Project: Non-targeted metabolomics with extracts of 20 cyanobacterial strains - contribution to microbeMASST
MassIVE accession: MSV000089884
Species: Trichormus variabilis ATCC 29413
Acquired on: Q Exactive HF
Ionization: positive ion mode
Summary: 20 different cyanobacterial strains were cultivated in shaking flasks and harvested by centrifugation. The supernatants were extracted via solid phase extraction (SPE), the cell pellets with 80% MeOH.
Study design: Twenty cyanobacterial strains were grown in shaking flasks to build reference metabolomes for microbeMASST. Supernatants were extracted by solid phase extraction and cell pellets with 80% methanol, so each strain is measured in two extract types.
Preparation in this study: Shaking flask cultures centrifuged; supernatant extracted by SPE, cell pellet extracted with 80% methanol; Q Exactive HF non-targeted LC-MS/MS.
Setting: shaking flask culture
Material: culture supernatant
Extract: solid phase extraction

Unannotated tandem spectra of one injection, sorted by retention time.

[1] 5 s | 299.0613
61.0425:12
73.0475:15
91.0577:22
152.8398:13
217.9641:64
235.2584:12
268.9973:32
285.0293:100
287.0719:14

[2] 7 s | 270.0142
75.0443:33
91.0574:59
138.0766:35
231.9991:37
255.9585:40
267.9981:100

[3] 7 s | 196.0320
52.5508:91
57.6062:89
93.6274:68
96.6953:86
113.7687:90
196.0333:100

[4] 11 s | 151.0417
53.9927:11
73.0472:28
75.0271:22
75.0442:32
81.0703:31
83.0795:13
91.0579:26
93.0548:19
93.0706:13
95.0339:22
95.0859:42
100.9362:22
105.0707:21
109.0651:18
109.1015:22
133.0647:18
151.0419:100

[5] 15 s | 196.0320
68.4622:56
100.6227:59
129.5831:53
196.0328:100

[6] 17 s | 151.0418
67.0548:22
67.9427:17
73.0475:27
75.0443:26
81.0704:36
91.0579:20
93.0548:37
93.0706:24
95.0859:62
107.0863:19
109.0652:54
109.1014:50
151.0404:100

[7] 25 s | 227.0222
57.0705:60
69.0703:100
71.0858:53
86.0969:96
206.9055:94
210.9909:69
216.8895:70
224.2418:68

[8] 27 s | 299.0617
263.1585:5
281.0533:9
283.0304:21
285.0278:11
299.0618:100

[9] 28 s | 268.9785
54.9850:2
254.9632:3
263.0666:2
266.9986:2
268.9780:100

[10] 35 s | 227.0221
69.0705:12
79.0030:9
83.0863:11
86.0966:15
90.9772:11
209.9281:11
210.9915:14
227.0188:100

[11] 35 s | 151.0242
81.0704:39
93.0371:18
95.0859:47
105.0702:19
107.0861:22
109.0654:33
109.1017:35
117.9660:24
123.0804:36
124.1151:17
151.0244:100

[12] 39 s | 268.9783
101.1023:2
118.0005:2
180.1578:2
266.9975:2
268.9780:100

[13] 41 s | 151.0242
52.9120:12
67.0548:15
75.0270:18
81.0704:35
95.0498:16
95.0861:29
105.0706:24
107.0855:20
109.0652:24
109.1011:20
117.9664:21
123.0804:18
128.0198:21
140.9830:13
151.0243:100

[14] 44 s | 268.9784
120.0315:2
253.9534:2
266.9975:2
268.9778:100

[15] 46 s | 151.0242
67.0548:17
68.0343:12
81.0704:19
95.0494:17
95.0860:41
105.0701:22
107.0859:15
109.0653:23
109.1013:20
116.9655:14
119.9323:12
128.0193:22
149.0869:13
151.0242:100

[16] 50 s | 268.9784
132.9868:8
217.9451:11
268.9780:100

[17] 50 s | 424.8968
90.9772:100
220.1424:5
220.9347:50
288.9228:15

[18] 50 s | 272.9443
90.9772:100

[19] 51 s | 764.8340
90.9771:51
158.9645:8
220.9346:61
226.9521:10
288.9218:100
356.9095:5
424.8967:5

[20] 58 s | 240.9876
84.9602:100
102.9706:11
162.9736:32
180.9841:80
198.9950:12

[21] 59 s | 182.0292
79.0218:8
80.9455:8
116.9664:16
130.9820:19
144.9975:11
156.9976:7
159.0131:100
175.0080:5

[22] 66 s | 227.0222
61.0114:17
69.0702:17
86.0965:19
220.9852:19
227.0184:100

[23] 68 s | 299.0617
73.0472:6
136.0248:5
149.8171:5
222.8430:10
281.0504:7
283.0299:23
285.0307:9
299.0623:100

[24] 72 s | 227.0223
51.9289:12
70.0656:14
86.0969:28
203.9371:14
210.9913:20
227.0187:100

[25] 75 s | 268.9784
57.0703:3
136.0619:5
268.9779:100

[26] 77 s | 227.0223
50.0567:11
71.0863:12
83.0858:13
86.0969:28
146.9236:12
179.0741:12
210.9914:15
223.9966:15
227.0184:100

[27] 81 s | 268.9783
73.0822:2
83.0859:2
169.0569:2
268.9781:100

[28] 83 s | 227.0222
62.0640:9
69.0704:12
86.0969:29
203.9384:13
227.0184:100

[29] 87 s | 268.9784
51.9852:2
80.6430:2
93.3362:2
221.6471:5
268.9780:100

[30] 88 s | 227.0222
72.9516:21
80.9923:25
86.0969:100
107.8959:28
124.0577:24
203.9382:29
216.8905:32

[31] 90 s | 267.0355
56.2743:41
56.5756:42
58.6640:44
62.3401:43
71.9377:43
115.8948:39
219.3167:100
219.3412:93

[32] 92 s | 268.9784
67.0543:3
99.0684:2
110.0707:2
266.9967:3
268.9778:100

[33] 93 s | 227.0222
69.0705:25
86.0972:98
137.8488:16
203.9389:22
227.0188:100

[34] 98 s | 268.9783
53.2309:2
55.6091:2
93.1864:2
205.1968:2
221.6552:5
263.8187:2
268.9779:100

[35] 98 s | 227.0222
69.0705:38
86.0970:100
203.9385:27
216.8923:27
219.2243:57

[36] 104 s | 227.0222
86.0969:100
123.8780:25

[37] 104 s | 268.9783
68.6180:2
104.3508:2
156.5564:2
190.7255:2
217.0782:17
268.9777:100

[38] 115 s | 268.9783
51.6133:2
69.0916:2
94.8510:2
97.4924:2
111.7856:2
168.4855:2
219.3833:2
266.9991:4
268.9779:100

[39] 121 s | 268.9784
210.9672:2
224.2623:5
266.9976:4
268.9778:100

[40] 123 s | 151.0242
67.0552:16
73.0474:39
75.0442:18
81.0705:25
91.0578:44
95.0493:19
95.0860:26
105.0705:20
107.0862:15
109.0648:17
109.1019:17
116.9665:16
117.9663:27
151.0244:100

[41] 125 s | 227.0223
86.0971:100
210.9889:11
224.2472:11
227.0190:74

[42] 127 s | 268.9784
77.9035:2
101.0573:2
266.9977:3
268.9783:100

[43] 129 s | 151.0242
67.0546:18
73.0475:35
81.0704:18
91.0579:57
93.0545:18
95.0497:23
95.0858:37
106.0001:16
109.0651:37
117.9668:16
122.8485:15
123.0812:36
128.0196:27
151.0242:100

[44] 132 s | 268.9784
71.1910:3
93.3577:3
155.7992:2
224.2590:3
266.9979:3
268.9778:100

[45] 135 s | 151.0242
51.0457:15
67.0545:21
73.0472:38
81.0706:17
83.8669:18
91.0577:39
95.0859:31
105.0700:22
109.0653:43
117.9664:24
123.0806:31
140.9822:24
151.0241:100

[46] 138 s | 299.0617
73.0476:7
266.9985:7
283.0301:12
285.0284:14
299.0616:100

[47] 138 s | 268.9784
50.4622:3
79.1964:2
80.3219:2
100.4601:3
102.6588:2
119.5923:2
157.3068:3
161.4146:2
190.6771:2
212.5296:3
219.1598:5
268.9779:100

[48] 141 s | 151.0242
67.0546:25
73.0473:29
77.0235:23
81.0701:35
91.0575:60
95.0858:20
105.0705:39
117.9664:29
123.0804:34
151.0240:100

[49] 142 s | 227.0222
57.0704:22
86.0970:100
101.0509:15
127.9280:18

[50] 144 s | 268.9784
54.7749:2
63.9554:2
65.5746:3
220.4096:3
220.4318:6
268.9778:100

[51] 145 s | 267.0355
71.0852:49
224.2632:100
237.1414:62
